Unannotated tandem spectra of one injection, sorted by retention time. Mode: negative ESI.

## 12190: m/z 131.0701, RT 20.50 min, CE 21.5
Peak m/z & Relative intensity \\
71.0095 & 342 \\
85.0644 & 271 \\
87.0436 & 591 \\
98.9377 & 102 \\
99.9242 & 368 \\
113.9249 & 1000 \\
131.0703 & 481 \\

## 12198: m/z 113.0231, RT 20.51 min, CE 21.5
Peak m/z & Relative intensity \\
68.9942 & 1000 \\

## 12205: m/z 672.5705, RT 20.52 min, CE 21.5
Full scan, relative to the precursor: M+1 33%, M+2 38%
Peak m/z & Relative intensity \\
196.1415 & 698 \\
251.7456 & 683 \\
274.2379 & 600 \\
316.7902 & 609 \\
365.8993 & 661 \\
392.2282 & 550 \\
636.5894 & 757 \\
672.5726 & 1000 \\

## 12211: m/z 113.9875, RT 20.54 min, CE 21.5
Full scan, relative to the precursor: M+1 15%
Peak m/z & Relative intensity \\
57.0331 & 48 \\
59.0486 & 44 \\
68.9942 & 1000 \\
69.9976 & 921 \\
97.9299 & 158 \\
113.9876 & 179 \\

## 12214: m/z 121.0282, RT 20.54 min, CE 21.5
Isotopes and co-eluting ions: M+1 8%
Peak m/z & Relative intensity \\
70.2540 & 158 \\
73.5484 & 19 \\
80.8092 & 17 \\
85.1681 & 17 \\
94.0282 & 59 \\
121.0281 & 1000 \\

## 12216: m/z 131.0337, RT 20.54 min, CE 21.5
Peak m/z & Relative intensity \\
70.0939 & 556 \\
85.0645 & 266 \\
87.0437 & 579 \\
99.9246 & 268 \\
113.0235 & 68 \\
113.9248 & 1000 \\
131.0337 & 326 \\

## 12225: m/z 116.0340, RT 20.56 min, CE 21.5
Peak m/z & Relative intensity \\
99.9243 & 1000 \\
100.9244 & 49 \\

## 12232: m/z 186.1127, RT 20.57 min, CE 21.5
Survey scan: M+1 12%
Peak m/z & Relative intensity \\
68.9746 & 432 \\
125.0958 & 628 \\
139.8882 & 27 \\
141.9050 & 19 \\
142.0945 & 24 \\
142.1222 & 23 \\
142.8968 & 107 \\
158.8920 & 180 \\
186.1126 & 1000 \\

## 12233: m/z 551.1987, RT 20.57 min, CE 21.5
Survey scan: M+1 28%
Peak m/z & Relative intensity \\
68.9943 & 79 \\
112.9842 & 1000 \\

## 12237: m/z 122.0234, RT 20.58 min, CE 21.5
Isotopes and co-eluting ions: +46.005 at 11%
Peak m/z & Relative intensity \\
69.9110 & 537 \\
94.0284 & 443 \\
122.0236 & 1000 \\

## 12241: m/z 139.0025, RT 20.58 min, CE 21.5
Peak m/z & Relative intensity \\
89.9100 & 198 \\
96.9588 & 591 \\
111.0074 & 862 \\
139.0035 & 1000 \\

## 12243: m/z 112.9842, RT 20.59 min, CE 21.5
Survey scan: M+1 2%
Peak m/z & Relative intensity \\
68.9942 & 1000 \\
112.9842 & 91 \\

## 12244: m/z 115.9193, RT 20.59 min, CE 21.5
Peak m/z & Relative intensity \\
99.9243 & 128 \\
115.9193 & 1000 \\

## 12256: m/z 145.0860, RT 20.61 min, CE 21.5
Peak m/z & Relative intensity \\
83.0487 & 61 \\
99.0800 & 32 \\
99.9242 & 53 \\
100.9322 & 484 \\
101.0594 & 45 \\
101.9323 & 49 \\
115.9194 & 1000 \\
116.9194 & 107 \\
116.9273 & 36 \\
145.0858 & 38 \\

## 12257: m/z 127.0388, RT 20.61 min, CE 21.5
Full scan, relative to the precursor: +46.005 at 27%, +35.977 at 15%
Peak m/z & Relative intensity \\
53.9048 & 200 \\
71.8967 & 214 \\
83.0488 & 1000 \\
127.0391 & 405 \\

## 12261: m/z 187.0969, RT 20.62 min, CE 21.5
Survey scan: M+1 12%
Peak m/z & Relative intensity \\
125.0959 & 540 \\
142.8970 & 88 \\
143.1068 & 19 \\
143.8979 & 119 \\
158.8921 & 137 \\
159.8929 & 172 \\
169.0860 & 19 \\
187.0968 & 1000 \\

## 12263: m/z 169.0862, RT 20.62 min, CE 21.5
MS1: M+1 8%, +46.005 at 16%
Peak m/z & Relative intensity \\
71.0487 & 99 \\
83.0487 & 44 \\
97.0648 & 60 \\
125.0595 & 76 \\
125.0959 & 1000 \\
169.0861 & 436 \\

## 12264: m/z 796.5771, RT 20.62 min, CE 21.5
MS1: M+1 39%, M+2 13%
Peak m/z & Relative intensity \\
100.9322 & 153 \\
115.9193 & 398 \\
158.9744 & 1000 \\

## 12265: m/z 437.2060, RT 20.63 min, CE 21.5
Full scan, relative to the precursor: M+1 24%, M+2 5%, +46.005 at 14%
Peak m/z & Relative intensity \\
68.9941 & 83 \\
69.9304 & 138 \\
112.9842 & 1000 \\

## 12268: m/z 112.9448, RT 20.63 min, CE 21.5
Peak m/z & Relative intensity \\
68.9942 & 1000 \\

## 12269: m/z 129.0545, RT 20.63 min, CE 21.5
Peak m/z & Relative intensity \\
85.0279 & 1000 \\
99.9241 & 676 \\
129.0543 & 348 \\

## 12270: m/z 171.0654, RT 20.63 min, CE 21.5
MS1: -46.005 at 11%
Peak m/z & Relative intensity \\
59.0121 & 80 \\
109.0644 & 83 \\
127.0753 & 1000 \\
127.1116 & 139 \\
142.9147 & 62 \\
171.0652 & 549 \\

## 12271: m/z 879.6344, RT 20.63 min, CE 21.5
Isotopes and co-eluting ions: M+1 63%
Peak m/z & Relative intensity \\
71.0123 & 87 \\
89.0228 & 125 \\
113.0236 & 74 \\
115.9976 & 89 \\
119.0338 & 128 \\
439.3957 & 140 \\
508.2607 & 108 \\
553.1976 & 114 \\
843.6758 & 1000 \\

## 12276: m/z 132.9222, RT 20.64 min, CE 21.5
Peak m/z & Relative intensity \\
100.9321 & 88 \\
115.9193 & 1000 \\
116.9194 & 51 \\
132.9221 & 184 \\

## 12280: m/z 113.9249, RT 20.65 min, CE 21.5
Peak m/z & Relative intensity \\
59.0486 & 29 \\
68.9942 & 836 \\
69.9976 & 665 \\
97.9299 & 155 \\
113.9249 & 1000 \\

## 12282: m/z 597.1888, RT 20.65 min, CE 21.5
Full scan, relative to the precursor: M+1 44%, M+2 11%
Peak m/z & Relative intensity \\
100.9321 & 185 \\
112.9842 & 151 \\
115.9193 & 470 \\
158.9744 & 1000 \\

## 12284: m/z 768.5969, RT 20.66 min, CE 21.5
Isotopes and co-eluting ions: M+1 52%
Peak m/z & Relative intensity \\
68.9942 & 125 \\
112.9842 & 1000 \\

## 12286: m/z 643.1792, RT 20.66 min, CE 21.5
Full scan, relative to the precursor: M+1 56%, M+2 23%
Peak m/z & Relative intensity \\
96.9977 & 48 \\
100.9320 & 184 \\
115.9194 & 553 \\
158.9745 & 1000 \\
314.2567 & 52 \\
334.9147 & 52 \\
502.0944 & 55 \\

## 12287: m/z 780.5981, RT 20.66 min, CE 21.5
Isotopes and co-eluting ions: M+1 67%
Peak m/z & Relative intensity \\
68.9942 & 113 \\
112.9842 & 1000 \\

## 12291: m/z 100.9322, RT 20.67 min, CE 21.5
Peak m/z & Relative intensity \\
99.9243 & 353 \\
100.8988 & 5 \\
100.9246 & 341 \\
100.9321 & 1000 \\

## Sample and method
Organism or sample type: Solanum lycopersicum
MS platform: Thermo Q Exactive Plus Orbitrap
Method: C30 reversed phase, negative mode
Material: roots
Treatment: control (no waterlogging)
Strain: Moneymaker
Extract: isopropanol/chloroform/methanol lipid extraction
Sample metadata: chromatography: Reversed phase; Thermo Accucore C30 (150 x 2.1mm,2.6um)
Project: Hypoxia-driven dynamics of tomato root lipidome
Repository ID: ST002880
